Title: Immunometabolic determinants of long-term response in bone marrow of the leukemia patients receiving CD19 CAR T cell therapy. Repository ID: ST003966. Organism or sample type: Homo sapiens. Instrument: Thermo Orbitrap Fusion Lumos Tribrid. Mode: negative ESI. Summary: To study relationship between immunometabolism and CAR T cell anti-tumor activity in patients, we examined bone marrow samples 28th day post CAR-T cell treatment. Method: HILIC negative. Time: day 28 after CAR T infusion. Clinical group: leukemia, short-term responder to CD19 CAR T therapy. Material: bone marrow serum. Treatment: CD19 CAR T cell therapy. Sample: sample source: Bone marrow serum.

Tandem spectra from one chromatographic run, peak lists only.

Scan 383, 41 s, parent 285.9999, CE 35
59.0134 (100), 116.9280 (5), 100.9331 (4), 99.9253 (4), 141.9569 (3)

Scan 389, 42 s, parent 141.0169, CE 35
59.0134 (100)

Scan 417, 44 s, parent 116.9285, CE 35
99.9253 (100), 116.9280 (60)

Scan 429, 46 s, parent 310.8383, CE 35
183.0114 (100), 80.9164 (92), 78.9185 (86), 184.0193 (19), 266.8476 (10), 184.9236 (8), 156.9288 (8), 158.9268 (7), 186.9216 (7), 231.0654 (5), 310.8375 (5), 197.0270 (5), 79.9570 (4), 230.9223 (3)

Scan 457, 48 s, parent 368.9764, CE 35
168.9886 (100), 118.9920 (17), 218.9853 (13), 368.9749 (3)

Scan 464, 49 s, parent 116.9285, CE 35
99.9253 (100), 116.9279 (57)

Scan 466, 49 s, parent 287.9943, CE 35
59.0134 (100), 143.9514 (3), 203.9722 (3)

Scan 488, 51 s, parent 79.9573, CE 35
79.9569 (100), 63.9622 (1)

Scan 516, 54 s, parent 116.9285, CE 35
99.9253 (100), 116.9279 (55), 57.9753 (7)

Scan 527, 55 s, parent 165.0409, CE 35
74.9903 (100), 149.0089 (99), 93.0008 (38), 91.0216 (26), 165.0401 (11), 59.9669 (7), 121.0288 (4), 73.0111 (3)

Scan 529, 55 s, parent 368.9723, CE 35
172.9906 (100), 93.0340 (40), 79.9569 (6), 96.9596 (3)

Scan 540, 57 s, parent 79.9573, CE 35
79.9569 (100), 50.7276 (3), 66.3908 (3), 51.0767 (3), 47.5671 (2), 49.4781 (2), 72.3607 (2), 51.1266 (2), 66.0529 (2), 60.1279 (2)

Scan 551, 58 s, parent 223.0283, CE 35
74.9904 (100), 75.9899 (32), 93.0009 (23), 150.0085 (18), 149.0089 (11), 75.9938 (9), 94.0004 (8), 59.9669 (7)

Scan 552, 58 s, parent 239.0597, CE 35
74.9903 (100), 224.0279 (73), 91.0216 (59), 75.9899 (31), 92.0212 (24), 93.0009 (23), 150.0085 (14), 92.0249 (10), 149.0089 (9), 75.9939 (5), 223.0282 (5), 94.0005 (5), 59.9670 (4)

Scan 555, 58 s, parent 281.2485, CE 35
281.2481 (100), 281.2847 (1), 281.2117 (1), 281.2190 (1)

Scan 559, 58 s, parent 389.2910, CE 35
59.0134 (100)

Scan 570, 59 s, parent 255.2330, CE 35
255.2326 (100), 255.2006 (1), 255.2639 (1), 255.2577 (1)

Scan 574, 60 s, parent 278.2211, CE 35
278.2194 (100), 91.9657 (15), 59.0134 (15), 85.9659 (13), 94.8891 (13), 182.8687 (13), 206.9113 (13)

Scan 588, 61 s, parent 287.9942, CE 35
59.0134 (100), 143.9514 (3)

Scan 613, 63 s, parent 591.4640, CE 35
591.4622 (100), 201.1128 (23), 573.4502 (18), 389.3420 (16), 295.2271 (15), 71.8826 (11), 520.5779 (11), 277.2164 (11), 400.7137 (10), 132.0283 (10)

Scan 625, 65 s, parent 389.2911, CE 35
59.0134 (100)

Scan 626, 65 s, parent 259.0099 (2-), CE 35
79.9571 (100), 123.0084 (56), 219.0313 (50), 259.0097 (47), 137.0241 (35), 216.9809 (28), 179.0711 (13), 219.5329 (11), 211.5196 (8), 219.0657 (5), 199.1701 (4), 189.0556 (4), 299.0228 (4), 164.0477 (4)

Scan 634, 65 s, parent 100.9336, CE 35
59.0134 (100), 100.9331 (8), 60.0168 (5), 83.9304 (5)

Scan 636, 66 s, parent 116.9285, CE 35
99.9253 (100), 116.9280 (60), 59.0135 (8), 100.9253 (5), 73.0290 (4), 75.0084 (3), 71.0499 (3)

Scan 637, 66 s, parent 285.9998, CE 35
59.0134 (100), 57.9753 (4), 141.9569 (4)

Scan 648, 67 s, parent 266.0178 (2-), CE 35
79.9570 (100), 123.0084 (48), 218.5273 (41), 266.0176 (37), 230.9967 (30), 226.0393 (23), 151.0397 (12), 219.0287 (6), 226.5409 (5), 313.0393 (5), 136.0161 (5), 233.0822 (4), 178.5491 (4), 137.0241 (4)

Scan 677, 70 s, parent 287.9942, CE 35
59.0134 (100), 60.0168 (11)

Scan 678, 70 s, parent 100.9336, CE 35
59.0134 (100), 100.9331 (13), 83.9304 (8), 60.0168 (6)

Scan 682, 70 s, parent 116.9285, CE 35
99.9253 (100), 116.9280 (55)

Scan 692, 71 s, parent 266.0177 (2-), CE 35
79.9569 (100), 123.0082 (52), 266.0168 (45), 218.5268 (38), 230.9960 (31), 226.0387 (29), 151.0394 (15), 219.0284 (8), 226.5403 (6), 136.0160 (6), 233.0811 (5), 313.0379 (5), 178.5486 (4), 202.9648 (4)
